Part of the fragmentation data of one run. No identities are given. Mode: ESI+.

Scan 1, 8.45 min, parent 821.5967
821.596:100
427.318:12
331.257:11
481.366:7
267.077:6
284.813:5
429.310:5
221.137:5
256.201:5
153.127:5
150.105:5
740.483:5
407.347:5
227.030:5
208.059:4
123.122:4
524.358:4
427.270:4

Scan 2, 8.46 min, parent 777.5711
777.566:100
775.491:2
187.146:1
105.075:1
353.280:1
775.583:1
101.070:1
398.370:1
184.892:1
774.550:1
229.184:1
274.168:1
451.314:1
540.167:1
178.122:1
297.957:1
741.424:1
299.038:1

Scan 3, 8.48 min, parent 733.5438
733.544:100
206.066:2
298.106:2
731.548:1
203.088:1
451.330:1
223.068:1
386.273:1
219.043:1
144.066:1
451.212:1
404.314:1
548.936:1
160.116:1
215.130:1
429.320:1
716.354:1
152.046:1

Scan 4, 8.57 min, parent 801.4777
801.487:100
184.074:6
207.110:5
187.127:5
175.078:4
372.955:4
135.118:4
405.211:4
436.222:4
276.050:4
201.152:4
284.829:4
123.112:4
183.123:4
156.105:4
245.160:4
446.162:3
246.954:3

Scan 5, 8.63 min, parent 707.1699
707.166:100
357.070:14
361.024:9
299.060:9
359.026:8
301.067:7
226.045:7
355.066:6
300.061:5
225.048:5
360.021:5
356.073:4
223.062:4
431.088:4
358.070:3
286.016:3
227.042:3
224.062:3

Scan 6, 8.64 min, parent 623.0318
623.038:100
540.011:100
477.991:43
558.024:40
393.972:30
455.990:26
475.993:24
415.973:20
413.978:20
331.953:18
351.960:13
457.988:10
541.016:9
289.946:9
478.989:8
311.950:8
290.926:6
373.964:6

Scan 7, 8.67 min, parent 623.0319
540.007:100
623.039:79
477.992:44
558.019:32
393.971:29
475.997:23
455.989:20
331.954:18
413.978:17
415.975:14
541.011:13
351.957:11
289.943:9
269.936:6
395.965:6
287.948:6
457.985:5
290.925:5

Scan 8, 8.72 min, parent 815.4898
815.494:100
419.253:3
199.130:3
184.070:2
221.117:2
213.140:2
420.235:2
125.095:1
617.366:1
151.153:1
339.139:1
647.421:1
812.562:1
487.359:1
325.097:1
394.329:1
200.131:1
359.136:1

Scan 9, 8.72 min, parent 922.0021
922.008:100
190.902:12
336.273:8
148.052:7
450.409:7
272.933:6
355.280:6
217.078:6
721.441:6
457.369:5
109.107:5
176.055:5
230.143:5
383.301:5
527.257:5
755.623:5

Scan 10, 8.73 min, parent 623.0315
540.000:100
623.028:91
477.987:46
558.012:37
393.967:27
475.992:26
455.986:21
413.976:20
415.971:17
331.953:14
541.007:12
289.939:9
351.959:8
125.991:8
457.975:8
373.963:8
329.954:7
291.939:7

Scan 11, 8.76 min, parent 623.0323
540.003:100
623.030:98
477.987:47
558.013:37
475.989:24
393.967:22
455.981:22
413.973:17
331.950:15
415.967:14
541.005:13
351.956:11
289.938:8
457.979:8
373.961:8
333.949:6
204.970:6
353.953:6

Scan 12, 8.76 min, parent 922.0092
922.010:100
284.814:10
99.082:10
165.930:8
438.184:7
107.972:7
295.149:6
182.103:6
190.897:6
668.511:5
219.029:5
585.307:5
229.146:5
223.006:5
346.102:5
713.464:5

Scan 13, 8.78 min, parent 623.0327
540.004:100
623.031:86
477.986:41
558.017:31
475.992:26
393.969:25
455.986:21
413.975:17
415.972:17
541.011:15
331.954:13
351.959:11
349.958:7
457.981:6
289.944:6
125.991:6
478.985:6
287.948:6

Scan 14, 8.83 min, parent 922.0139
922.025:100
249.150:10
323.138:7
140.067:7
624.502:7
575.316:7
367.184:6
451.211:6
841.599:6
503.377:6
437.218:6
818.540:6
265.008:6
340.774:6
565.947:6
245.112:5
261.109:5
443.255:5

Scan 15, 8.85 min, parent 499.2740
284.807:100
376.289:80
127.054:54
125.059:46
279.107:44
309.873:43
311.173:42
400.775:41
161.130:40

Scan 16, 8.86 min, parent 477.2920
253.041:100
309.103:38
365.167:17
254.048:8
310.109:8
147.118:6
271.049:5
366.165:3
177.007:3
461.393:3
327.125:2
415.402:2
153.070:2

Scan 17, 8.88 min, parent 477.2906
253.042:100
309.106:74
365.155:28
253.013:20
254.042:18
310.111:10
177.004:9
366.169:9
444.409:9
195.162:8
307.106:8
461.260:7
107.050:7
149.133:7
209.122:7
160.136:6
433.401:6
188.157:6

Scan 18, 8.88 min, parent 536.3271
309.103:100
253.042:92
365.167:84
282.282:28
310.108:22
366.174:19
422.226:11
534.261:8
147.117:8
253.000:8
406.172:7
254.045:6
421.220:6
226.893:6
271.059:6
281.290:6
382.817:6
283.280:6

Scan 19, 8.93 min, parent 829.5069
829.510:100
213.143:6
825.558:5
143.077:5
227.189:5
235.966:5
463.190:4
396.960:4
661.448:4
381.292:4
495.353:4
273.222:4
115.074:4
107.082:4
662.445:4
451.183:3

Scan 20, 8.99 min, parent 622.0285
622.029:100
540.006:18
477.990:7
558.016:6
475.993:5
393.968:4
455.987:4
413.976:3
415.971:2
331.954:2
351.959:2
541.007:1
457.983:1
289.944:1
291.936:1
395.964:1
333.946:1
478.989:1

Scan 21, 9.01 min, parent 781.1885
781.188:100
357.068:20
356.073:19
299.064:16
355.065:15
361.024:13
223.060:12
359.032:11
285.006:10
301.057:8
360.025:8
300.061:6
358.069:6
224.068:6
225.063:5
371.094:5
429.084:5
225.037:5

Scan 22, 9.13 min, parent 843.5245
843.524:100
190.908:11
366.136:7
95.088:6
204.925:5
765.201:5
247.165:4
525.198:4
181.160:4
215.123:4
296.982:4
677.450:4
224.983:4
371.185:4
563.056:4
135.086:4
259.160:4
337.194:4

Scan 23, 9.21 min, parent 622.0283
622.028:100
540.005:16
477.989:7
558.016:6
393.969:5
475.990:4
455.988:4
413.976:3
415.971:3
541.008:3
331.949:2
351.959:2
289.942:2
478.991:1
329.958:1
457.985:1
125.991:1
290.929:1

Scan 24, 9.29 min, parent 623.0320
540.005:100
623.031:96
477.990:48
558.017:35
475.994:27
393.969:26
455.989:17
541.010:12
415.970:12
331.952:12
413.977:10
351.959:10
291.935:8
395.964:6
125.991:6
373.958:6
269.937:5
289.941:5

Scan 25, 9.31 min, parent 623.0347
540.003:100
623.027:95
558.012:36
477.986:36
455.983:22
393.967:22
475.991:15
541.012:14
415.972:13
289.943:13
413.975:11
331.953:10
290.929:9
351.962:8
287.947:7
349.964:7
311.941:6
353.955:6

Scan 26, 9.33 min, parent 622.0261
622.029:100
540.005:18
477.988:7
475.993:5
558.019:5
393.971:4
455.987:4
413.977:4
289.942:2
415.971:2
331.951:2
457.984:2
541.008:2
351.960:1
269.934:1
353.955:1
287.950:1
291.940:1

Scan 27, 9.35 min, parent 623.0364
623.031:100
540.008:98
477.992:35
558.021:28
475.991:24
393.972:21
455.989:18
331.954:15
413.973:14
541.010:11
415.972:11
351.959:11
559.021:6
353.959:6
395.971:6
204.975:5
289.943:5
290.926:5

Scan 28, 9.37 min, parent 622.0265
622.029:100
540.005:18
477.986:8
558.016:5
475.992:5
393.969:4
455.985:3
413.976:3
415.975:3
541.002:2
331.951:2
289.941:2
351.964:1
457.982:1
478.995:1
269.935:1
204.972:1
416.958:1

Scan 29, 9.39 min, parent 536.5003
262.251:100
263.254:16
280.263:14
250.251:9
282.279:8
281.268:6
264.258:4
256.261:3
336.802:3
426.801:3
105.071:3
283.289:2
107.086:2
299.304:2
365.170:2

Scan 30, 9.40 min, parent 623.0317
540.004:100
623.032:93
477.989:40
558.017:34
393.969:26
475.995:25
455.986:22
413.972:17
415.974:16
331.951:16
541.009:12
351.957:11
478.989:9
289.944:9
291.937:8
290.930:8
457.981:7
353.954:7

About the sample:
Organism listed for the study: Coral
Instrument: Q Exactive
Project: Coral Organelles
